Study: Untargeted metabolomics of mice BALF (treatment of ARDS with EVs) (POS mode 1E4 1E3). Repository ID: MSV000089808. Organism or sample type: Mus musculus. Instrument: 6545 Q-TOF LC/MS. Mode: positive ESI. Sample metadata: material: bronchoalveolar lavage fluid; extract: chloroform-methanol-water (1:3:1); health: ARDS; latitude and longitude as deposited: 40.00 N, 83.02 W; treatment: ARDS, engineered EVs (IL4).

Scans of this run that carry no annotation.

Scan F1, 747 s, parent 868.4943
868.4951 ... 100
866.6884 ... 1
866.5629 ... 1
846.3593 ... 1
820.1079 ... 1
862.3088 ... 1
866.2500 ... 1
865.7784 ... 1
865.1821 ... 1

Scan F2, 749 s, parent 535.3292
535.3280 ... 100
177.1103 ... 4
199.1268 ... 2
133.0852 ... 2
397.7485 ... 2
155.1015 ... 2
375.2286 ... 1
80.0524 ... 1
221.1375 ... 1
309.1893 ... 1
243.1492 ... 1
529.3127 ... 1
464.2882 ... 1
265.1588 ... 1
287.1788 ... 1
349.8972 ... 1
485.2932 ... 1
483.2790 ... 1
397.2441 ... 1

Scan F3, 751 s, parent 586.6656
133.0889 ... 100
254.1395 ... 89
583.9878 ... 85
89.0606 ... 50
419.2414 ... 50
361.2110 ... 46
125.0883 ... 34
579.9902 ... 34
243.1424 ... 34

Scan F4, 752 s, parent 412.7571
412.7564 ... 100
133.0852 ... 11
177.1125 ... 10
265.1675 ... 8
309.1948 ... 7
89.0595 ... 7
243.1514 ... 6
146.0937 ... 6
221.1379 ... 6
199.1256 ... 6
102.0700 ... 4
324.2062 ... 3
353.2211 ... 3
323.8693 ... 3
155.1021 ... 3
280.8492 ... 3
279.8400 ... 2
390.7486 ... 2
212.1291 ... 2
222.1396 ... 2
168.1039 ... 2
309.2749 ... 2

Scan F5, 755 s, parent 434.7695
434.7691 ... 100
199.1267 ... 11
243.1509 ... 7
323.8690 ... 6
221.1387 ... 6
89.0584 ... 6
133.0869 ... 5
265.1637 ... 5
177.1138 ... 4
102.0678 ... 4
309.1950 ... 3
279.8344 ... 3
155.1023 ... 3
353.2215 ... 2
397.4903 ... 2
338.8787 ... 2
146.0931 ... 2
391.2218 ... 2
339.2140 ... 2
309.6943 ... 2
287.1841 ... 2
190.1195 ... 2

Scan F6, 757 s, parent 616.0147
616.0153 ... 100
608.6652 ... 2
606.3273 ... 2
493.2966 ... 1
477.9236 ... 1
587.6056 ... 1
606.9894 ... 1
609.3431 ... 1
221.1062 ... 1
133.0839 ... 1
610.0018 ... 1
610.9380 ... 1
440.2619 ... 1

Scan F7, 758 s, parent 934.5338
934.5353 ... 100
925.2219 ... 1
926.1424 ... 1
869.9070 ... 1
923.8990 ... 1
932.6182 ... 1
903.5477 ... 1
870.0052 ... 1

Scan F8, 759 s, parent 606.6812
606.6811 ... 100
586.6800 ... 3
89.0607 ... 2
601.3244 ... 2
219.1069 ... 2
599.6790 ... 1
221.1395 ... 1
529.3329 ... 1
133.0827 ... 1
534.2852 ... 1
592.3564 ... 1
425.4899 ... 1
525.2835 ... 1
448.9286 ... 1

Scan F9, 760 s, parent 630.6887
630.6906 ... 100
625.9949 ... 2
155.0673 ... 1
221.1117 ... 1
615.9893 ... 1
625.0167 ... 1
188.1081 ... 1
287.1776 ... 1
624.6761 ... 1
265.1352 ... 1
309.1953 ... 1
375.7026 ... 1
616.3427 ... 1
551.7349 ... 1
621.0353 ... 1
629.0391 ... 1

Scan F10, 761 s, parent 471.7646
471.7657 ... 100
468.0387 ... 15
467.7916 ... 8
221.1396 ... 4
177.1072 ... 4
133.0843 ... 2
467.2708 ... 2
287.8279 ... 2
457.0275 ... 2
166.0916 ... 2
423.7771 ... 2
174.0743 ... 2
456.8139 ... 2
243.1512 ... 1
309.1862 ... 1
419.2614 ... 1
441.5219 ... 1
467.0014 ... 1
188.1029 ... 1
242.1183 ... 1
232.1280 ... 1
467.7068 ... 1

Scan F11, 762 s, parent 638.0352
638.0371 ... 100
89.0608 ... 3
133.0872 ... 2
324.1870 ... 1
232.1291 ... 1
633.0088 ... 1
636.4573 ... 1
598.9722 ... 1
635.7359 ... 1
623.3684 ... 1
634.9489 ... 1
621.6083 ... 1
294.8321 ... 1
631.3665 ... 1
629.0151 ... 1
496.2924 ... 1

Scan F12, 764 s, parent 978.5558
978.5601 ... 100
978.0695 ... 5
977.5146 ... 1
977.5873 ... 1
977.2978 ... 1
977.9460 ... 1

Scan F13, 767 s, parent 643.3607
643.3588 ... 100
89.0615 ... 4
623.3712 ... 3
638.6074 ... 2
599.3366 ... 2
624.5656 ... 2
252.1639 ... 2
441.2677 ... 2
323.8338 ... 2
559.1395 ... 2
221.1346 ... 2
638.0363 ... 2
199.1222 ... 1
317.7037 ... 1
638.0639 ... 1
318.2053 ... 1
624.0453 ... 1
638.3679 ... 1
637.7354 ... 1
461.9517 ... 1
623.6102 ... 1
622.6910 ... 1

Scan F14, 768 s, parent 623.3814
623.3821 ... 100
243.1533 ... 3
463.2845 ... 2
133.0837 ... 2
89.0593 ... 2
621.4510 ... 2
80.0549 ... 1
199.1323 ... 1
177.1107 ... 1
190.1204 ... 1
287.1762 ... 1
419.2525 ... 1
463.7864 ... 1
353.7115 ... 1
556.0854 ... 1
529.3242 ... 1
67.0130 ... 1
559.0131 ... 1
420.2530 ... 1
397.2326 ... 1
159.1025 ... 1
327.2007 ... 1

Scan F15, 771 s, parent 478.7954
478.7964 ... 100
199.1261 ... 9
177.1147 ... 7
133.0878 ... 6
265.1665 ... 6
221.1413 ... 5
353.2208 ... 5
287.1759 ... 5
243.1506 ... 5
320.2000 ... 3
89.0603 ... 3
411.9299 ... 3
368.2245 ... 2
124.0787 ... 2
409.0006 ... 2
212.1324 ... 2
294.8577 ... 2
146.0905 ... 1
309.6889 ... 1

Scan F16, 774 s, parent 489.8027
489.8015 ... 100
265.1641 ... 10
133.0868 ... 8
309.1939 ... 6
177.1158 ... 6
243.1485 ... 6
221.1396 ... 5
89.0586 ... 5
287.1800 ... 4
199.1228 ... 3
353.7055 ... 3
353.0958 ... 3
338.8803 ... 2
342.2073 ... 2
383.2275 ... 2
178.1187 ... 2
331.1964 ... 1
368.4209 ... 1
294.8543 ... 1
437.6511 ... 1
397.2393 ... 1
179.1140 ... 1

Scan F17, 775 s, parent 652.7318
652.7302 ... 100
265.1624 ... 4
133.0848 ... 3
650.3338 ... 2
155.0975 ... 2
630.9296 ... 2
243.1511 ... 2
221.1367 ... 2
89.0617 ... 2
309.1960 ... 2
618.1323 ... 2
595.0220 ... 2
649.8856 ... 2
463.7848 ... 2
559.0168 ... 2
331.2059 ... 2
419.2608 ... 1
441.2685 ... 1
117.0910 ... 1
471.2916 ... 1
617.8902 ... 1
353.2014 ... 1

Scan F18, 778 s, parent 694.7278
694.7258 ... 100
89.0599 ... 11
674.7360 ... 7
679.0002 ... 6
675.3924 ... 5
675.0616 ... 5
678.8657 ... 5
693.1635 ... 5
615.0011 ... 5
686.3824 ... 5
654.6689 ... 5
692.2358 ... 5
640.3309 ... 4
410.2473 ... 4
454.7230 ... 4
601.0275 ... 3
683.0028 ... 3
498.2749 ... 3
208.1156 ... 3
688.5054 ... 3
680.0389 ... 3
265.1639 ... 2

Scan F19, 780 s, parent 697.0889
697.0892 ... 100
89.0578 ... 3
265.1694 ... 3
676.8600 ... 2
133.0878 ... 2
609.2347 ... 2
690.4324 ... 2
683.5289 ... 2
243.1590 ... 2
220.1362 ... 2
309.1869 ... 2
235.8149 ... 2
102.0663 ... 2
692.8441 ... 2
199.1197 ... 2
691.8699 ... 1
166.0952 ... 1
441.2691 ... 1
221.1384 ... 1
679.4227 ... 1
463.2839 ... 1
676.8024 ... 1

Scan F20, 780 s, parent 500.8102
500.8074 ... 100
102.0682 ... 7
199.1255 ... 7
243.1505 ... 6
133.0854 ... 5
287.1823 ... 4
89.0572 ... 4
368.2272 ... 3
309.1916 ... 3
221.1424 ... 3
427.2863 ... 3
283.1794 ... 3
463.5280 ... 2
265.1685 ... 2
375.7327 ... 2
474.7874 ... 2
155.0976 ... 2
198.1156 ... 2
80.0545 ... 1
417.8256 ... 1
268.1819 ... 1
87.0440 ... 1

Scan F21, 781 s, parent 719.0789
719.0776 ... 100
648.6927 ... 2
716.3622 ... 1
711.6987 ... 1
245.1338 ... 1
232.1299 ... 1
704.5035 ... 1
680.2416 ... 1
709.5253 ... 1
674.4001 ... 1
716.6012 ... 1

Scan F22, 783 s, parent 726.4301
726.4319 ... 100
724.3281 ... 5
133.0862 ... 3
724.2562 ... 3
723.4762 ... 2
629.6069 ... 2
526.1439 ... 2
720.2168 ... 2
685.8475 ... 2
724.1898 ... 2
601.6172 ... 2
221.1384 ... 2
177.1085 ... 2
609.0558 ... 2
188.0998 ... 1
175.0955 ... 1
507.3227 ... 1
558.0059 ... 1
203.1273 ... 1
485.2979 ... 1
190.1188 ... 1
619.8680 ... 1

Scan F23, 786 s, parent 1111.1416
1111.1416 ... 100
1108.9131 ... 2
941.6151 ... 2
1107.1313 ... 2
1032.5529 ... 1

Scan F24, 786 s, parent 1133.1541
1133.1552 ... 100
876.4521 ... 2
1093.3107 ... 1
1130.2455 ... 1
1123.2966 ... 1
1053.7317 ... 1
1125.6260 ... 1

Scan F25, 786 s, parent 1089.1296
1089.1285 ... 100
1082.2352 ... 2
1086.2871 ... 2
675.9037 ... 1
781.6477 ... 1
1073.2582 ... 1
676.6021 ... 1
893.5679 ... 1
975.5286 ... 1

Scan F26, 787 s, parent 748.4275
748.4279 ... 100
687.3183 ... 2
166.0946 ... 1
223.0999 ... 1
726.7511 ... 1
719.8321 ... 1
133.0841 ... 1
733.4098 ... 1
652.3289 ... 1
703.3890 ... 1
671.4420 ... 1

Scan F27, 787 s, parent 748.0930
748.0932 ... 100
713.0154 ... 2
740.8516 ... 2
741.7662 ... 2
134.0900 ... 1
696.6647 ... 1
89.0568 ... 1
742.1003 ... 1
685.9901 ... 1
719.8841 ... 1

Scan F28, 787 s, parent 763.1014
763.1019 ... 100
758.4401 ... 2
588.5007 ... 2
756.9395 ... 2
671.5218 ... 2
749.9213 ... 1
685.8375 ... 1
752.2960 ... 1
676.8314 ... 1
177.1100 ... 1
634.4791 ... 1
761.1396 ... 1
705.5825 ... 1
728.9949 ... 1

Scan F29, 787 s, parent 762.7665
762.7676 ... 100
758.7210 ... 2
729.7573 ... 2
751.3685 ... 1
758.7855 ... 1
165.1262 ... 1
758.1363 ... 1
632.1949 ... 1
733.5390 ... 1
427.8850 ... 1

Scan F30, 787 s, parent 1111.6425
1111.6412 ... 100
1087.7305 ... 2
904.4897 ... 1
193.1024 ... 1

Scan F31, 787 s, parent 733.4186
733.4169 ... 100
730.3479 ... 2
723.8925 ... 2
731.2812 ... 2
720.2750 ... 2
699.3618 ... 2
730.2568 ... 2
608.5698 ... 1
562.8295 ... 1
697.3290 ... 1
687.1926 ... 1
652.8262 ... 1
714.0503 ... 1
385.2106 ... 1
536.6415 ... 1
731.3663 ... 1
577.1983 ... 1

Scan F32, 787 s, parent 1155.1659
1155.1661 ... 100
1148.5890 ... 2
1151.2783 ... 2
1153.1687 ... 1
1147.1927 ... 1
1152.0887 ... 1
115.0787 ... 1
1139.7057 ... 1

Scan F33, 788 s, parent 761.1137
761.1136 ... 100
758.8055 ... 8
758.9813 ... 3
744.7825 ... 3
757.0041 ... 3
626.4636 ... 3
716.3349 ... 3
480.0214 ... 3
741.7294 ... 2
749.5678 ... 2
740.7759 ... 2
741.4069 ... 2
89.0599 ... 1
741.0958 ... 1
694.7591 ... 1
746.0574 ... 1
751.5634 ... 1
684.1135 ... 1
757.0938 ... 1
187.0924 ... 1
714.1140 ... 1
177.1061 ... 1

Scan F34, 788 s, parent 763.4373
763.4352 ... 100
730.2235 ... 2
664.4581 ... 2
703.2474 ... 2
759.5970 ... 2
737.8107 ... 2
631.6524 ... 2
117.0906 ... 1
759.2520 ... 1
742.0894 ... 1
759.2718 ... 1
197.1324 ... 1
755.9171 ... 1
710.3534 ... 1

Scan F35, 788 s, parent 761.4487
761.4504 ... 100
759.1340 ... 3
716.5042 ... 3
534.6553 ... 3
757.8793 ... 3
666.7048 ... 2
509.7963 ... 2
758.5861 ... 2
758.1534 ... 2
692.8848 ... 1
746.7140 ... 1
755.4437 ... 1
188.1029 ... 1
749.8079 ... 1
231.9151 ... 1
409.1009 ... 1
463.2572 ... 1
740.2206 ... 1
669.3688 ... 1
703.8675 ... 1
504.9064 ... 1
716.5886 ... 1

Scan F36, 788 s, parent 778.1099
778.1102 ... 100
775.3060 ... 2
770.1928 ... 2
771.4442 ... 2
769.9005 ... 2
775.0670 ... 2
768.3802 ... 2
771.8266 ... 2
757.3004 ... 2
776.3000 ... 1
719.1499 ... 1
763.0800 ... 1
319.2055 ... 1
603.0676 ... 1

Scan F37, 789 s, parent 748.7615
748.7601 ... 100
746.6160 ... 2
699.5593 ... 2
742.0658 ... 2
745.3228 ... 2
221.1402 ... 2
740.3672 ... 1
699.6367 ... 1
740.0573 ... 1
664.0793 ... 1
434.8999 ... 1

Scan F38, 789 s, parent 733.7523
733.7518 ... 100
730.1492 ... 5
732.0643 ... 5
730.1156 ... 4
686.8484 ... 4
730.5994 ... 4
731.1592 ... 4
696.7586 ... 4
665.9949 ... 4
719.3812 ... 4
662.6744 ... 4
642.6772 ... 4
719.6949 ... 4
703.2148 ... 3
723.7792 ... 3
526.3065 ... 1
727.8916 ... 1
676.4653 ... 1
481.2549 ... 1
686.9596 ... 1
593.3375 ... 1
727.7490 ... 1

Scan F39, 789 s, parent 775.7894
775.7898 ... 100
772.5062 ... 3
774.2410 ... 2
773.6834 ... 2
773.3752 ... 2
771.2803 ... 2
759.7279 ... 2
666.5999 ... 1
232.1282 ... 1
770.7847 ... 1
756.0977 ... 1
738.7242 ... 1
770.1094 ... 1
662.5294 ... 1
89.0587 ... 1
755.4130 ... 1
755.7630 ... 1
746.4095 ... 1
347.1635 ... 1
110.0687 ... 1
756.8798 ... 1

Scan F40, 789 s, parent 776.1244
776.1241 ... 100
770.1273 ... 3
773.1307 ... 2
773.6161 ... 2
232.1291 ... 2
773.7983 ... 2
766.1312 ... 2
774.2225 ... 2
735.6936 ... 2
741.9115 ... 2
675.9142 ... 2
770.4484 ... 2
641.4178 ... 2
144.0758 ... 1
771.8883 ... 1
757.9139 ... 1
175.0934 ... 1
524.2092 ... 1
756.2131 ... 1
754.4442 ... 1
647.3488 ... 1
774.5234 ... 1

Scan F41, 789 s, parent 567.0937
567.0936 ... 100
265.1643 ... 5
323.8650 ... 4
265.1795 ... 4
199.1246 ... 4
177.1119 ... 3
87.0426 ... 3
89.0593 ... 3
287.1783 ... 3
551.9113 ... 2
561.8048 ... 2
375.2237 ... 2
486.7957 ... 2
133.0828 ... 2
188.0970 ... 2
548.3434 ... 2
397.2478 ... 1
309.6956 ... 1
415.2627 ... 1
441.7802 ... 1
155.0996 ... 1
117.0891 ... 1

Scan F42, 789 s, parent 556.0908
556.0909 ... 100
265.1646 ... 5
551.0767 ... 3
177.1112 ... 3
90.0664 ... 2
544.9961 ... 2
221.1402 ... 2
89.0591 ... 2
364.7296 ... 2
309.1924 ... 1
199.1279 ... 1
456.2799 ... 1
548.3364 ... 1
534.0734 ... 1
428.7295 ... 1
456.0404 ... 1
547.3414 ... 1
243.1465 ... 1
210.1181 ... 1
545.4150 ... 1
508.2978 ... 1
133.0842 ... 1

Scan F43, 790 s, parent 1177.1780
1177.1786 ... 100
1174.2772 ... 1
1144.6807 ... 1
1175.1212 ... 1

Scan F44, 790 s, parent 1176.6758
1176.6758 ... 100
986.8845 ... 2
1054.0558 ... 1
1164.1770 ... 1
995.4368 ... 1

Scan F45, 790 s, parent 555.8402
555.8432 ... 100
243.1517 ... 7
221.1387 ... 6
463.2896 ... 5
441.2730 ... 4
323.8485 ... 4
540.0525 ... 4
244.1494 ... 3
485.3077 ... 3
309.1952 ... 3
265.8269 ... 3
277.8122 ... 2
537.9701 ... 2
371.1547 ... 2
161.1171 ... 2
298.1666 ... 2
551.5859 ... 2
219.1231 ... 2
487.5686 ... 2
177.1109 ... 2
548.3431 ... 2
441.7836 ... 2

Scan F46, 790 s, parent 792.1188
792.1172 ... 100
768.2563 ... 3
768.2015 ... 3
768.8808 ... 3
745.4631 ... 2
745.6180 ... 2
789.4183 ... 1
664.7949 ... 1
750.8365 ... 1
612.7745 ... 1
745.5502 ... 1

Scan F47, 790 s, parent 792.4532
792.4517 ... 100
428.7626 ... 2
785.5626 ... 2
788.5998 ... 2
752.8524 ... 2
672.9792 ... 1
788.4681 ... 1
183.1923 ... 1
720.5574 ... 1
784.7548 ... 1
593.7252 ... 1
776.0009 ... 1
750.7961 ... 1
757.3585 ... 1
757.8801 ... 1
777.7578 ... 1
708.7927 ... 1
760.7542 ... 1

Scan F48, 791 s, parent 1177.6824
1177.6805 ... 100
1174.7561 ... 3
726.7300 ... 3
970.6657 ... 2
1040.6313 ... 2
736.1733 ... 2
540.9462 ... 1
1154.1736 ... 1
962.1412 ... 1
95.0469 ... 1

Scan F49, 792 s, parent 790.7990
790.8004 ... 100
787.7424 ... 3
786.9246 ... 3
787.2639 ... 3
709.7295 ... 3
788.2748 ... 3
774.2181 ... 3
707.7729 ... 2
669.8243 ... 2
784.3663 ... 1
685.5056 ... 1
529.2948 ... 1
784.7811 ... 1
135.1023 ... 1
781.4547 ... 1
307.1559 ... 1
787.3776 ... 1
786.5697 ... 1

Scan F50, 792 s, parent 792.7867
792.7871 ... 100
787.6916 ... 4
787.8948 ... 3
783.1621 ... 3
764.8646 ... 3
777.7688 ... 2
727.3728 ... 2
539.3710 ... 1
647.1788 ... 1
546.9196 ... 1
791.1674 ... 1
749.9819 ... 1
345.8722 ... 1
720.3586 ... 1
778.1037 ... 1
788.8747 ... 1
461.9107 ... 1
753.7302 ... 1

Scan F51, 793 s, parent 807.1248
807.1274 ... 100
802.7118 ... 2
805.5627 ... 2
804.6325 ... 2
799.9858 ... 2
803.7970 ... 2
784.1814 ... 2
803.4712 ... 2
805.0264 ... 2
801.3767 ... 2
805.3355 ... 2
780.9275 ... 2
729.4286 ... 1
722.9767 ... 1
791.0849 ... 1
616.1960 ... 1
779.1758 ... 1
211.1347 ... 1
801.1250 ... 1
800.1239 ... 1
615.6430 ... 1
153.0893 ... 1

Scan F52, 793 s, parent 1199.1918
1199.1891 ... 100
1194.1958 ... 3
1170.4709 ... 1
1182.0983 ... 1
1059.4490 ... 1
617.0128 ... 1
1061.0656 ... 1
1054.0455 ... 1
167.0862 ... 1
1110.3931 ... 1
1194.3489 ... 1
1191.4187 ... 1
1196.9548 ... 1

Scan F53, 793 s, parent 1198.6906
1198.6897 ... 100
1196.1467 ... 3
1197.1521 ... 3
1081.6888 ... 3
1196.8894 ... 2
573.2328 ... 1
723.8266 ... 1
1183.6946 ... 1
1190.5072 ... 1
1196.8218 ... 1
1190.2479 ... 1
921.7067 ... 1

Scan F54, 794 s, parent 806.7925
806.7936 ... 100
805.0512 ... 4
720.6730 ... 3
804.6403 ... 3
720.6313 ... 3
804.5646 ... 2
802.5404 ... 2
756.7715 ... 2
768.3210 ... 2
803.9368 ... 2
720.5474 ... 2
770.8813 ... 2
794.7252 ... 2
731.6978 ... 2
791.0872 ... 1
758.4233 ... 1
729.4653 ... 1
508.7945 ... 1
766.5215 ... 1
67.0135 ... 1

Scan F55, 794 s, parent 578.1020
578.1027 ... 100
265.1643 ... 5
133.0880 ... 3
564.1796 ... 3
287.1789 ... 3
177.1143 ... 3
493.2893 ... 3
294.8300 ... 3
529.6499 ... 3
221.1429 ... 2
527.3052 ... 2
538.3403 ... 1
426.9210 ... 1
531.1189 ... 1
419.2442 ... 1
562.6443 ... 1
412.8560 ... 1
338.8805 ... 1

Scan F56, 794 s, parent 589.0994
589.1027 ... 100
221.1420 ... 7
561.3331 ... 4
399.7492 ... 4
199.1223 ... 3
375.2292 ... 3
323.8659 ... 3
409.1478 ... 3
386.4720 ... 2
309.1830 ... 2
380.9980 ... 2
561.4358 ... 2
73.0619 ... 2
396.2253 ... 1
527.8755 ... 1
584.1026 ... 1
541.3933 ... 1
566.9299 ... 1
102.0698 ... 1
201.1176 ... 1
486.9127 ... 1
177.1142 ... 1

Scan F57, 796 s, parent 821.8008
821.7990 ... 100
813.1600 ... 5
818.3489 ... 3
819.4315 ... 3
794.6299 ... 3
812.5080 ... 3
820.1331 ... 3
818.6961 ... 3
818.9813 ... 3
817.4315 ... 3
631.9650 ... 2
633.3344 ... 2
816.4537 ... 2
704.3919 ... 2
811.1889 ... 2
817.6638 ... 2
813.4268 ... 1
542.1591 ... 1
730.4779 ... 1
613.9628 ... 1
658.8038 ... 1
745.9268 ... 1

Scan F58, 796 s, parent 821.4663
821.4670 ... 100
817.5363 ... 6
818.9666 ... 6
703.2843 ... 3
816.8218 ... 3
809.3315 ... 3
717.1056 ... 3
811.1888 ... 3
773.3949 ... 3
819.2112 ... 2
808.3763 ... 2
805.7743 ... 1
391.2477 ... 1
504.0052 ... 1
655.3219 ... 1
817.6465 ... 1
819.0767 ... 1
699.3712 ... 1
809.5677 ... 1
817.1459 ... 1
755.2375 ... 1

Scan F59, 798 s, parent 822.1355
822.1378 ... 100
816.2460 ... 9
820.4339 ... 6
815.2849 ... 6
818.2655 ... 5
811.1405 ... 5
799.0457 ... 5
815.9932 ... 5
817.3085 ... 4
819.6387 ... 4
807.5557 ... 4
819.6845 ... 4
814.5408 ... 3
820.5167 ... 3
776.3056 ... 2
815.2277 ... 2
721.2218 ... 2
792.4121 ... 2
805.9451 ... 2
819.5756 ... 2
744.3723 ... 2
820.2990 ... 2

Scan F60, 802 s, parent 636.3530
636.3541 ... 100
409.1630 ... 97
630.2606 ... 9
634.1670 ... 8
615.5624 ... 8
630.1780 ... 7
634.0619 ... 7
631.6801 ... 7
630.5106 ... 7
632.2913 ... 7
550.2485 ... 6
559.8324 ... 5
410.1683 ... 4
543.0986 ... 4
279.8182 ... 3
79.0540 ... 3
605.3329 ... 3
590.0989 ... 3
497.8159 ... 2
572.9888 ... 2
633.1466 ... 2
155.0692 ... 2

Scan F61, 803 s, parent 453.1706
435.1613 ... 100
453.1709 ... 65
333.1161 ... 15
312.0952 ... 6
111.0415 ... 5
281.1006 ... 5
421.3546 ... 4
213.0528 ... 4
315.0994 ... 4
367.1357 ... 4
437.1380 ... 4
262.8835 ... 3
228.1311 ... 3
245.1230 ... 3
219.1363 ... 3
358.1694 ... 3
303.1123 ... 3
221.1224 ... 3
332.1076 ... 3
153.0534 ... 3
333.3124 ... 3
195.0284 ... 3

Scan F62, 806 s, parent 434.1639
434.1642 ... 100
427.5005 ... 3
402.1628 ... 3
402.9748 ... 2
416.2292 ... 2
389.1826 ... 2
415.9315 ... 1
417.4857 ... 1
430.0247 ... 1

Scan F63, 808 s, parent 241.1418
241.1410 ... 100
132.9594 ... 23
121.1002 ... 19
161.0380 ... 18
208.8906 ... 17
113.0974 ... 15
209.1004 ... 13
172.9534 ... 13
151.0709 ... 13
133.9614 ... 12
131.0889 ... 12
84.9623 ... 11
180.9023 ... 8
109.0999 ... 8
202.9588 ... 7
208.9734 ... 7
81.9338 ... 7
57.0710 ... 5
138.9624 ... 5
223.2555 ... 4
207.0388 ... 3
131.1088 ... 2
